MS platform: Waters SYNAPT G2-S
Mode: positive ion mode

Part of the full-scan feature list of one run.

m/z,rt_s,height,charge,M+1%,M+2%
728.223,23,5.2e2,-,-,-
600.463,23,2.9e2,-,-,-
805.239,26,4.9e2,-,-,-
224.127,31,4.3e2,-,-,-
459.277,31,3.5e2,-,-,-
349.178,31,3.4e2,-,-,-
238.178,31,2.7e2,-,-,-
210.156,35,4.4e2,-,-,-
489.320,35,4.2e2,-,-,-
768.700,35,3.3e2,-,-,-
184.181,35,2.6e2,-,-,-
615.178,35,2.1e2,-,-,-
752.241,38,5.7e2,-,-,-
198.185,38,2.9e2,-,-,-
213.239,38,2.2e2,-,-,-
401.264,43,5.9e2,-,-,-
727.215,43,4.5e2,-,-,-
822.738,43,3.0e2,-,-,-
234.186,46,4.3e2,-,-,-
673.339,46,4.3e2,-,-,-
125.025,46,3.9e2,-,-,-
409.277,46,3.9e2,-,-,-
849.766,46,3.6e2,-,-,-
315.176,46,3.0e2,-,-,-
783.721,46,2.2e2,-,-,-
265.018,46,2.1e2,-,-,-
708.128,51,6.9e2,-,-,-
375.217,51,6.1e2,-,-,-
453.202,51,5.6e2,-,-,-
786.592,51,4.1e2,-,-,-
504.107,51,4.1e2,-,-,-
824.770,51,3.4e2,-,-,-
292.190,51,3.0e2,-,-,-
155.119,51,3.0e2,-,-,-
358.043,51,2.8e2,-,-,-
391.281,51,2.2e2,-,-,-
808.732,54,3.2e2,-,-,-
836.758,54,3.2e2,-,-,-
136.940,54,2.7e2,-,-,-
231.252,59,4.5e2,-,-,-
